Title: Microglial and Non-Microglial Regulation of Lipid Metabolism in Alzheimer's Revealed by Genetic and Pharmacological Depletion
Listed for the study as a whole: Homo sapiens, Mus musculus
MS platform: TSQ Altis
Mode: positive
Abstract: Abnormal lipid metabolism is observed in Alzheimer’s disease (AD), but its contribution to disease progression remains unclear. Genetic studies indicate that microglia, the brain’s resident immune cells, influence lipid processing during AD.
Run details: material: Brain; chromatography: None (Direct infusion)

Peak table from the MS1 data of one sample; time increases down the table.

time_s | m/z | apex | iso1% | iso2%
3 | 602.8 | 4.5e5 | - | -
4 | 719.6 | 3.6e5 | - | -
5 | 597.0 | 3.5e5 | - | -
6 | 717.0 | 3.8e5 | - | -
7 | 600.5 | 4.4e5 | - | -
7 | 514.1 | 3.3e5 | - | -
8 | 512.4 | 4.4e5 | - | -
10 | 553.9 | 3.4e5 | - | -
13 | 511.1 | 3.5e5 | - | -
13 | 685.5 | 3.4e5 | - | -
14 | 599.1 | 4.5e5 | - | -
14 | 575.5 | 6.6e5 | - | -
14 | 553.9 | 4.0e5 | - | -
15 | 570.4 | 4.8e5 | - | -
16 | 558.9 | 8.1e5 | - | -
16 | 536.5 | 3.5e5 | - | -
17 | 565.0 | 6.1e5 | - | -
17 | 727.5 | 4.1e5 | - | -
17 | 637.3 | 3.9e5 | - | -
17 | 583.4 | 3.9e5 | - | -
17 | 513.4 | 3.3e5 | - | -
18 | 726.9 | 3.8e5 | - | -
18 | 627.5 | 3.7e5 | - | -
18 | 721.1 | 4.1e5 | - | -
18 | 514.6 | 3.7e5 | - | -
19 | 510.4 | 4.7e5 | - | -
20 | 512.6 | 3.8e5 | - | -
20 | 936.6 | 3.5e5 | - | -
21 | 555.7 | 3.8e5 | - | -
21 | 557.8 | 3.5e5 | - | -
21 | 700.7 | 6.1e5 | - | -
22 | 639.9 | 4.3e5 | - | -
22 | 641.3 | 3.8e5 | - | -
22 | 581.4 | 3.4e5 | - | -
22 | 626.1 | 4.9e5 | - | -
23 | 821.2 | 5.1e5 | - | -
23 | 535.1 | 4.3e5 | - | -
23 | 642.9 | 3.6e5 | - | -
23 | 836.2 | 4.5e5 | - | -
24 | 556.8 | 5.6e5 | - | -
24 | 596.7 | 3.6e5 | - | -
24 | 832.2 | 4.4e5 | - | -
24 | 962.8 | 4.2e5 | - | -
24 | 922.5 | 4.1e5 | - | -
24 | 942.6 | 3.8e5 | - | -
24 | 927.4 | 3.4e5 | - | -
25 | 631.1 | 7.1e5 | - | -
25 | 629.6 | 5.3e5 | - | -
25 | 628.6 | 5.2e5 | - | -
25 | 951.5 | 5.0e5 | - | -
25 | 727.5 | 4.0e5 | - | -
25 | 824.2 | 4.0e5 | - | -
25 | 715.7 | 3.9e5 | - | -
25 | 648.9 | 3.9e5 | - | -
25 | 550.6 | 3.9e5 | - | -
25 | 617.0 | 3.9e5 | - | -
25 | 566.5 | 3.8e5 | - | -
25 | 883.5 | 3.8e5 | - | -
25 | 877.6 | 3.7e5 | - | -
25 | 872.6 | 3.4e5 | - | -
25 | 565.2 | 1.4e6 | - | -
25 | 595.1 | 9.7e5 | - | -
25 | 906.5 | 6.1e5 | - | -
25 | 801.3 | 5.2e5 | - | -
25 | 650.9 | 5.2e5 | - | -
25 | 907.9 | 4.2e5 | - | -
25 | 928.4 | 4.1e5 | - | -
25 | 909.5 | 4.0e5 | - | -
25 | 904.5 | 3.9e5 | - | -
25 | 592.2 | 3.9e5 | - | -
25 | 826.1 | 3.8e5 | - | -
25 | 591.0 | 3.6e5 | - | -
25 | 508.5 | 3.6e5 | - | -
25 | 630.1 | 3.5e5 | - | -
25 | 643.3 | 3.4e5 | - | -
26 | 803.5 | 7.2e5 | - | -
26 | 542.3 | 5.2e5 | - | -
26 | 731.4 | 4.7e5 | - | -
26 | 598.8 | 4.7e5 | - | -
26 | 569.6 | 4.5e5 | - | -
26 | 678.8 | 4.4e5 | - | -
26 | 961.9 | 3.9e5 | - | -
26 | 690.4 | 3.9e5 | - | -
26 | 831.0 | 3.8e5 | - | -
26 | 896.7 | 3.5e5 | - | -
26 | 674.4 | 1.5e6 | - | -
26 | 582.7 | 4.4e5 | - | -
26 | 749.7 | 3.9e5 | - | -
26 | 851.9 | 3.5e5 | - | -
26 | 999.4 | 3.4e5 | - | -
27 | 760.5 | 3.8e6 | 48 | -
27 | 557.1 | 3.9e5 | - | -
27 | 605.5 | 3.8e5 | - | -
27 | 861.6 | 3.5e5 | - | -
27 | 634.3 | 3.6e5 | - | -
28 | 679.8 | 6.4e5 | - | -
28 | 763.1 | 4.2e5 | - | -
28 | 534.7 | 3.7e5 | - | -
28 | 683.9 | 3.7e5 | - | -
28 | 641.1 | 3.7e5 | - | -
28 | 878.0 | 3.6e5 | - | -
28 | 882.1 | 3.5e5 | - | -
28 | 998.4 | 3.4e5 | - | -
28 | 896.3 | 3.4e5 | - | -
28 | 656.6 | 3.4e5 | - | -
28 | 512.2 | 7.0e5 | - | -
28 | 569.1 | 5.1e5 | - | -
28 | 593.0 | 4.6e5 | - | -
28 | 637.9 | 4.1e5 | - | -
28 | 632.7 | 4.0e5 | - | -
28 | 709.0 | 3.8e5 | - | -
28 | 857.2 | 3.8e5 | - | -
28 | 665.1 | 3.7e5 | - | -
28 | 859.8 | 3.5e5 | - | -
28 | 951.9 | 3.5e5 | - | -
28 | 643.8 | 3.4e5 | - | -
28 | 671.9 | 3.4e5 | - | -
29 | 596.3 | 5.8e5 | - | -
29 | 698.3 | 4.5e5 | - | -
29 | 575.8 | 4.2e5 | - | -
29 | 560.0 | 3.5e5 | - | -
29 | 606.3 | 8.7e5 | - | -
29 | 877.5 | 6.0e5 | - | -
29 | 672.9 | 4.7e5 | - | -
29 | 627.3 | 4.6e5 | - | -
29 | 516.3 | 4.6e5 | - | -
29 | 744.8 | 4.3e5 | - | -
29 | 608.3 | 3.9e5 | - | -
29 | 684.9 | 3.8e5 | - | -
29 | 862.0 | 3.6e5 | - | -
29 | 910.8 | 3.5e5 | - | -
29 | 913.6 | 3.4e5 | - | -
30 | 550.9 | 6.5e5 | - | -
30 | 779.7 | 6.5e5 | - | -
30 | 804.9 | 5.4e5 | - | -
30 | 546.8 | 5.0e5 | - | -
30 | 730.1 | 5.0e5 | - | -
30 | 971.6 | 4.2e5 | 85 | -
30 | 597.4 | 4.2e5 | - | -
30 | 975.5 | 3.9e5 | - | -
30 | 973.2 | 3.9e5 | - | -
30 | 911.7 | 3.8e5 | - | -
30 | 879.1 | 3.7e5 | - | -
30 | 719.8 | 3.7e5 | - | -
30 | 866.6 | 3.7e5 | - | -
30 | 987.9 | 3.5e5 | - | -
30 | 996.2 | 3.5e5 | - | -
30 | 688.8 | 3.4e5 | - | -
30 | 828.5 | 4.9e5 | - | -
30 | 573.6 | 4.5e5 | - | -
30 | 593.6 | 4.0e5 | - | -
30 | 905.7 | 3.8e5 | - | -
30 | 921.7 | 3.7e5 | - | -
30 | 707.1 | 3.4e5 | - | -
30 | 984.7 | 3.4e5 | - | -
31 | 854.2 | 5.9e5 | - | -
31 | 678.4 | 5.8e5 | - | -
31 | 543.1 | 4.6e5 | - | -
31 | 715.1 | 4.4e5 | - | -
31 | 603.8 | 4.2e5 | - | -
31 | 623.1 | 3.8e5 | - | -
31 | 673.1 | 3.8e5 | - | -
31 | 778.2 | 5.7e5 | - | -
31 | 508.6 | 4.4e5 | - | -
31 | 667.0 | 4.0e5 | - | -
31 | 748.0 | 3.9e5 | - | -
31 | 913.6 | 3.5e5 | - | -
32 | 803.7 | 5.7e5 | - | -
32 | 891.6 | 5.0e5 | - | -
32 | 821.0 | 4.7e5 | - | -
32 | 827.7 | 4.4e5 | - | -
32 | 928.6 | 4.3e5 | - | -
32 | 731.0 | 4.3e5 | - | -
32 | 954.5 | 4.0e5 | - | -
32 | 889.2 | 3.8e5 | 88 | -
32 | 586.3 | 3.3e5 | - | -
32 | 944.8 | 5.3e5 | - | -
32 | 844.9 | 5.1e5 | - | -
32 | 598.3 | 4.6e5 | - | -
32 | 574.1 | 4.2e5 | - | -
32 | 525.9 | 4.2e5 | - | -
32 | 553.9 | 4.1e5 | - | -
32 | 901.5 | 3.9e5 | - | -
32 | 512.7 | 3.5e5 | - | -
32 | 505.8 | 3.5e5 | - | -
32 | 623.9 | 3.4e5 | - | -
33 | 637.3 | 5.3e5 | - | -
33 | 801.0 | 4.9e5 | - | -
33 | 615.5 | 4.3e5 | - | -
33 | 649.3 | 4.3e5 | - | -
33 | 631.6 | 4.1e5 | - | -
33 | 703.6 | 3.9e5 | - | -
33 | 938.7 | 3.9e5 | - | -
33 | 729.2 | 3.6e5 | - | -
33 | 643.0 | 3.5e5 | - | -
33 | 677.0 | 3.5e5 | - | -
33 | 864.9 | 3.5e5 | - | -
33 | 568.1 | 3.5e5 | - | -
33 | 662.0 | 3.4e5 | - | -
33 | 990.4 | 3.4e5 | 97 | -
33 | 508.1 | 6.8e5 | - | -
33 | 710.9 | 6.4e5 | - | -
33 | 511.0 | 5.1e5 | - | -
33 | 667.4 | 4.3e5 | - | -
33 | 886.0 | 4.1e5 | - | -
33 | 851.1 | 3.9e5 | - | -
33 | 662.9 | 3.9e5 | - | -
33 | 958.6 | 3.9e5 | - | -
33 | 567.1 | 3.7e5 | - | -
33 | 898.3 | 3.7e5 | - | -
33 | 586.2 | 3.6e5 | - | -
33 | 853.7 | 3.4e5 | - | -
34 | 579.4 | 5.5e5 | - | -
34 | 596.0 | 4.8e5 | - | -
34 | 639.6 | 4.6e5 | - | -
34 | 876.5 | 4.6e5 | - | -
34 | 831.3 | 4.5e5 | - | -
34 | 615.3 | 4.0e5 | - | -
34 | 602.6 | 3.7e5 | - | -
34 | 966.7 | 4.7e5 | 81 | -
34 | 902.6 | 4.7e5 | - | -
34 | 874.6 | 4.0e5 | - | -
34 | 953.5 | 3.9e5 | - | -
34 | 618.6 | 3.9e5 | - | -
34 | 830.0 | 3.4e5 | - | -
35 | 716.0 | 4.3e5 | - | -
35 | 970.5 | 4.1e5 | - | -
35 | 621.2 | 4.0e5 | - | -
35 | 969.5 | 3.9e5 | - | -
35 | 598.7 | 3.9e5 | - | -
35 | 867.1 | 3.9e5 | - | -
35 | 687.9 | 3.9e5 | - | -
35 | 865.5 | 3.8e5 | - | -
35 | 896.5 | 3.8e5 | - | -
35 | 886.6 | 3.6e5 | 80 | -
35 | 640.2 | 3.5e5 | - | -
35 | 536.0 | 3.4e5 | - | -
35 | 698.3 | 3.3e5 | - | -
35 | 910.5 | 6.3e5 | 61 | -
35 | 746.2 | 5.7e5 | - | -
35 | 763.3 | 5.1e5 | - | -
35 | 648.5 | 4.6e5 | - | -
35 | 909.3 | 4.5e5 | - | -
35 | 734.2 | 4.4e5 | - | -
35 | 702.8 | 4.2e5 | - | -
35 | 904.8 | 4.1e5 | - | -
35 | 667.1 | 4.0e5 | - | -
35 | 943.2 | 3.7e5 | - | -
35 | 891.9 | 3.6e5 | - | -
36 | 613.0 | 4.9e5 | - | -
36 | 743.4 | 4.7e5 | - | -
36 | 998.4 | 4.6e5 | 68 | -
36 | 699.5 | 4.3e5 | - | -
36 | 973.7 | 3.9e5 | - | -
36 | 557.9 | 3.7e5 | - | -
36 | 870.8 | 3.7e5 | - | -
36 | 630.6 | 3.7e5 | - | -
36 | 577.8 | 3.3e5 | - | -
36 | 593.3 | 4.9e5 | - | -
36 | 685.3 | 4.3e5 | - | -
36 | 581.7 | 3.9e5 | - | -
36 | 549.9 | 3.6e5 | - | -
36 | 998.7 | 3.5e5 | - | -
37 | 563.3 | 6.9e5 | - | -
37 | 566.2 | 5.7e5 | 50 | -
37 | 962.8 | 4.1e5 | - | -
37 | 626.4 | 3.9e5 | - | -
37 | 579.0 | 3.8e5 | - | -
37 | 921.9 | 3.8e5 | - | -
37 | 584.4 | 3.7e5 | - | -
37 | 709.2 | 3.6e5 | - | -
37 | 878.4 | 4.8e5 | - | -
37 | 602.1 | 4.6e5 | - | -
37 | 891.3 | 4.1e5 | - | -
37 | 528.0 | 4.1e5 | - | -
37 | 917.1 | 3.9e5 | - | -
37 | 610.9 | 3.8e5 | - | -
37 | 641.4 | 3.7e5 | - | -
37 | 901.4 | 3.7e5 | - | -
37 | 646.1 | 3.7e5 | - | -
37 | 568.0 | 3.4e5 | - | -
38 | 760.2 | 5.8e5 | - | -
38 | 632.8 | 5.1e5 | - | -
38 | 620.6 | 4.5e5 | - | -
38 | 732.3 | 4.1e5 | - | -
38 | 874.2 | 4.1e5 | - | -
38 | 721.1 | 3.8e5 | - | -
38 | 830.9 | 3.6e5 | - | -
38 | 937.2 | 3.5e5 | - | -
38 | 587.8 | 3.5e5 | - | -
38 | 786.8 | 6.2e5 | - | -
38 | 582.9 | 5.5e5 | 58 | -
38 | 978.6 | 4.9e5 | 63 | -
38 | 518.6 | 4.5e5 | - | -
38 | 589.9 | 4.2e5 | - | -
38 | 879.9 | 3.9e5 | - | -
38 | 650.8 | 3.7e5 | - | -
38 | 918.5 | 3.6e5 | - | -
39 | 942.2 | 4.1e5 | - | -
39 | 884.2 | 4.0e5 | - | -
39 | 895.2 | 3.8e5 | - | -
39 | 719.1 | 3.6e5 | - | -
39 | 600.2 | 4.2e5 | - | -
39 | 864.5 | 3.8e5 | - | -
39 | 688.3 | 3.6e5 | - | -
39 | 642.9 | 3.4e5 | - | -
40 | 595.2 | 9.3e5 | - | -
40 | 525.4 | 7.9e5 | - | -
40 | 846.7 | 4.2e5 | - | -
40 | 653.4 | 4.2e5 | - | -
40 | 824.1 | 4.2e5 | - | -
40 | 601.4 | 4.0e5 | - | -
40 | 619.5 | 4.0e5 | - | -
40 | 640.9 | 3.5e5 | - | -
40 | 862.9 | 3.4e5 | - | -
40 | 965.8 | 3.4e5 | - | -
40 | 763.5 | 7.8e5 | - | -
40 | 532.1 | 5.6e5 | - | -
40 | 531.2 | 4.7e5 | - | -
40 | 601.0 | 4.1e5 | - | -
40 | 717.9 | 4.0e5 | - | -
40 | 957.5 | 3.7e5 | - | -
40 | 685.0 | 3.7e5 | - | -
40 | 580.8 | 3.6e5 | - | -
40 | 993.1 | 3.5e5 | - | -
40 | 894.4 | 3.4e5 | - | -
40 | 655.5 | 3.4e5 | - | -
41 | 633.4 | 1.1e6 | 36 | -
41 | 632.4 | 6.7e5 | - | -
41 | 657.7 | 4.9e5 | - | -
41 | 615.5 | 4.5e5 | - | -
41 | 511.0 | 4.4e5 | - | -
41 | 699.2 | 4.3e5 | - | -
41 | 600.1 | 4.3e5 | - | -
41 | 859.4 | 4.2e5 | - | -
41 | 621.9 | 3.9e5 | - | -
41 | 890.3 | 3.6e5 | - | -
41 | 624.4 | 3.6e5 | - | -
41 | 830.3 | 6.2e5 | - | -
41 | 667.3 | 5.0e5 | - | -
41 | 666.0 | 4.8e5 | - | -
41 | 824.5 | 4.6e5 | - | -
41 | 648.4 | 4.5e5 | - | -
41 | 671.4 | 4.3e5 | - | -
41 | 717.4 | 4.1e5 | - | -
41 | 700.9 | 3.9e5 | - | -
41 | 622.9 | 3.6e5 | - | -
41 | 665.0 | 3.5e5 | - | -
42 | 803.8 | 6.6e5 | - | -
42 | 758.1 | 5.5e5 | - | -
42 | 668.2 | 4.1e5 | - | -
42 | 958.5 | 3.9e5 | - | -
42 | 728.7 | 3.8e5 | - | -
42 | 506.3 | 3.7e5 | - | -
42 | 870.8 | 3.7e5 | - | -
42 | 685.9 | 3.5e5 | - | -
42 | 873.3 | 3.4e5 | - | -
42 | 690.8 | 3.4e5 | - | -
42 | 553.0 | 7.5e5 | - | -
42 | 724.7 | 6.8e5 | - | -
42 | 661.0 | 5.2e5 | - | -
42 | 635.3 | 3.9e5 | - | -
42 | 515.2 | 3.9e5 | - | -
42 | 641.9 | 3.7e5 | - | -
42 | 911.5 | 3.6e5 | - | -
42 | 920.7 | 3.5e5 | - | -
42 | 879.1 | 3.4e5 | - | -
43 | 753.5 | 1.4e6 | - | -
43 | 575.2 | 7.5e5 | - | -
43 | 509.2 | 7.0e5 | - | -
43 | 787.7 | 5.4e5 | - | -
43 | 904.4 | 5.1e5 | - | -
43 | 593.7 | 4.2e5 | - | -
43 | 823.0 | 4.0e5 | - | -
43 | 559.3 | 3.7e5 | - | -
43 | 994.7 | 3.6e5 | - | -
43 | 720.6 | 3.5e5 | - | -
43 | 786.0 | 5.1e5 | - | -
43 | 647.9 | 4.7e5 | - | -
43 | 698.4 | 4.6e5 | - | -
43 | 992.3 | 4.2e5 | - | -
43 | 713.4 | 4.1e5 | - | -
43 | 996.5 | 4.0e5 | - | -
43 | 640.4 | 3.9e5 | - | -
43 | 991.6 | 3.4e5 | - | -
44 | 875.7 | 4.9e5 | - | -
44 | 551.6 | 4.4e5 | - | -
44 | 718.3 | 4.0e5 | - | -
44 | 556.2 | 3.9e5 | - | -
44 | 874.9 | 3.8e5 | - | -
44 | 861.5 | 3.5e5 | - | -
44 | 610.2 | 3.5e5 | - | -
44 | 585.5 | 3.5e5 | - | -
44 | 705.2 | 6.3e5 | 52 | -
44 | 555.6 | 4.5e5 | - | -
44 | 750.1 | 4.3e5 | - | -
44 | 772.2 | 4.2e5 | - | -
44 | 706.9 | 3.7e5 | - | -
44 | 905.4 | 3.4e5 | - | -
44 | 927.6 | 3.4e5 | - | -
